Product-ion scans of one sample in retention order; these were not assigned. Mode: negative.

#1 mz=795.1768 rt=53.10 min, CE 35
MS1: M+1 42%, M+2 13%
mass | intensity
---: | ---:
751.2420 | 999
750.5005 | 183
618.4056 | 36
777.3047 | 22
617.2937 | 22

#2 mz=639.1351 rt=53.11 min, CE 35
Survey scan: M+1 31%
mass | intensity
---: | ---:
463.1528 | 999
477.2180 | 181
301.0983 | 169
315.2064 | 92
300.0611 | 54
323.1161 | 32

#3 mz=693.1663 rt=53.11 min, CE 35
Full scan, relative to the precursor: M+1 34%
mass | intensity
---: | ---:
517.3380 | 999
547.1213 | 600
649.3116 | 519
675.2947 | 480
660.1785 | 473
618.1431 | 287
453.2130 | 262
661.2359 | 215
674.1595 | 187
619.2949 | 174

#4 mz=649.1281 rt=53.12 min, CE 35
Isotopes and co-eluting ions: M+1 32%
mass | intensity
---: | ---:
589.2538 | 999
313.2205 | 585
607.2163 | 423
605.1255 | 193
588.4210 | 169
606.3870 | 111
355.0750 | 74
631.3170 | 62
473.4960 | 60
298.1742 | 49

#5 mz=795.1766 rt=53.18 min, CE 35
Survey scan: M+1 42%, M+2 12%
mass | intensity
---: | ---:
751.0844 | 999

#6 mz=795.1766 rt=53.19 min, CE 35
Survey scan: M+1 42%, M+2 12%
mass | intensity
---: | ---:
752.1924 | 999
777.5480 | 277
778.3793 | 213
720.1630 | 190
597.2752 | 179
764.3145 | 148
557.1182 | 125
760.2094 | 122
733.5700 | 101
648.4020 | 97

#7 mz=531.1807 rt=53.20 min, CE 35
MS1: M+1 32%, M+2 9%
mass | intensity
---: | ---:
253.0389 | 999
401.2180 | 385
271.1647 | 339
227.1608 | 148
330.0966 | 90
270.0864 | 70
295.0650 | 26
277.1342 | 26
225.0971 | 24
209.1129 | 24

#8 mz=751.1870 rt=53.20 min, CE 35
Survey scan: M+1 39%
mass | intensity
---: | ---:
587.1940 | 999
605.1799 | 108

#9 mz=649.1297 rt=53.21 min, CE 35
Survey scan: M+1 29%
mass | intensity
---: | ---:
589.1516 | 999
313.0898 | 707
607.2519 | 526
605.2519 | 271
473.4298 | 222
588.2807 | 207
631.3002 | 179
606.2773 | 155
355.0932 | 80
604.5416 | 78

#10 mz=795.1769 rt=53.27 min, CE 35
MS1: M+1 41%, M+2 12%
mass | intensity
---: | ---:
751.1419 | 999
750.4147 | 139
776.2474 | 25

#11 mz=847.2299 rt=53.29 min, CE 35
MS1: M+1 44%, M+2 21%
mass | intensity
---: | ---:
803.2087 | 999

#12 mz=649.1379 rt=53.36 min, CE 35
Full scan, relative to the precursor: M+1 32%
mass | intensity
---: | ---:
473.3257 | 999
605.0701 | 751
313.0757 | 486
589.2795 | 411
631.2741 | 288
607.1639 | 227
588.4254 | 178
630.2631 | 120
606.3793 | 110
587.3318 | 90

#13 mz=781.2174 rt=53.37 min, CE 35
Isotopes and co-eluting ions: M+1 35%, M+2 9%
mass | intensity
---: | ---:
737.1231 | 999
587.1353 | 332
693.2114 | 247
739.1018 | 149
617.2215 | 60
719.1729 | 46
721.2534 | 40
619.1445 | 39
692.4827 | 39
637.1036 | 37

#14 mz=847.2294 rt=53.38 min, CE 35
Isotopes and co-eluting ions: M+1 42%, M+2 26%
mass | intensity
---: | ---:
803.2267 | 999
829.5115 | 31
671.4217 | 24
815.2078 | 22

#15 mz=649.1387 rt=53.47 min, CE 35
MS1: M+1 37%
mass | intensity
---: | ---:
605.2506 | 999
473.3060 | 867
313.1221 | 604
589.2528 | 365
604.5113 | 270
607.0927 | 238
631.3098 | 176
588.2077 | 127
587.3789 | 115
561.2556 | 107

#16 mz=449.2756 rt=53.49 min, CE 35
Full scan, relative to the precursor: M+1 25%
mass | intensity
---: | ---:
287.2286 | 999
431.3092 | 409
269.2329 | 80
301.2441 | 22

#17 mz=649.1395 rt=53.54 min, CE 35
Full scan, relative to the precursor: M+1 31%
mass | intensity
---: | ---:
605.1626 | 999
313.0670 | 307
473.3766 | 259
589.3040 | 173
604.3494 | 172
588.4563 | 124
631.3070 | 121
607.1892 | 118
606.2393 | 94
587.5811 | 65

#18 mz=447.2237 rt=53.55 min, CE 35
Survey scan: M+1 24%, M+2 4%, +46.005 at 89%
mass | intensity
---: | ---:
148.9904 | 999
191.0927 | 525
315.2149 | 407
250.9927 | 265
160.9097 | 185
130.9754 | 167
293.1393 | 153
178.9447 | 111
142.8776 | 107
232.8140 | 51

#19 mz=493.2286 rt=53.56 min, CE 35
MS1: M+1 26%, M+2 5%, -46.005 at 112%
mass | intensity
---: | ---:
447.1989 | 999
331.3274 | 78
475.3118 | 20

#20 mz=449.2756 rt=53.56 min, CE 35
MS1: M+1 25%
mass | intensity
---: | ---:
287.2307 | 999
431.3285 | 487
269.2601 | 77

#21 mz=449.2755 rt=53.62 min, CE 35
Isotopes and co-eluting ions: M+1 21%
mass | intensity
---: | ---:
287.2764 | 999
431.3430 | 500

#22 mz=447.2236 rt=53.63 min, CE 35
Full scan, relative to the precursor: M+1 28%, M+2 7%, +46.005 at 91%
mass | intensity
---: | ---:
148.9482 | 999
315.1476 | 571
161.0370 | 258
191.0276 | 238
292.9757 | 195
403.2196 | 151
250.9591 | 147
387.2820 | 135
211.1537 | 130
285.2228 | 130

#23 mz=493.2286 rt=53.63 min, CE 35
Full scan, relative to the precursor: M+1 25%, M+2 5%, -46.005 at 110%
mass | intensity
---: | ---:
447.2846 | 999
331.3785 | 218
475.2672 | 188
313.3226 | 35
449.3515 | 33
475.9754 | 27
327.1649 | 27
473.4067 | 21

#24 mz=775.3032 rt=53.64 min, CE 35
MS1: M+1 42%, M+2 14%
mass | intensity
---: | ---:
731.2921 | 999

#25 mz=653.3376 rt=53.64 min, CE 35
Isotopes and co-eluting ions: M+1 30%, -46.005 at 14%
mass | intensity
---: | ---:
477.3036 | 999
591.4258 | 98
635.3079 | 92
609.4368 | 35
459.3893 | 27
315.2988 | 22

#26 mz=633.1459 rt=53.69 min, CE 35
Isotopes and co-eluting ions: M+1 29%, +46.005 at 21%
mass | intensity
---: | ---:
589.0704 | 999
614.2466 | 514
615.3237 | 349
573.3975 | 125
586.2867 | 124
469.2210 | 115
572.2381 | 94
591.1463 | 78
570.2680 | 60
439.2976 | 57

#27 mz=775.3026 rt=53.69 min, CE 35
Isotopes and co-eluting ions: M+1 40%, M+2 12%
mass | intensity
---: | ---:
731.2759 | 999

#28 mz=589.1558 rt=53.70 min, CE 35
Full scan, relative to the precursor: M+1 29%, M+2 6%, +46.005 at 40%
mass | intensity
---: | ---:
253.0585 | 999
295.1363 | 189
547.1317 | 111
457.0742 | 37

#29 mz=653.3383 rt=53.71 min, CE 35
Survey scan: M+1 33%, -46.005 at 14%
mass | intensity
---: | ---:
477.3754 | 999
635.4289 | 100
591.3131 | 99
609.2870 | 38
459.4359 | 29

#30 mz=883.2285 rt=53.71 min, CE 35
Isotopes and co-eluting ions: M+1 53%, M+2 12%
mass | intensity
---: | ---:
839.0680 | 999
291.1405 | 140
675.2680 | 65
325.1765 | 44
367.3109 | 38
797.1162 | 25
865.3255 | 20

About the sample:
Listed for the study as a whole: Petroselinum crispum, blank sample
MS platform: LTQ-FT (Thermo Fisher Scientific)
This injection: organism: Petroselinum crispum; cultivar: Paramount; treatment: greenhouse grown
Study: LC-MS analysis of parsley
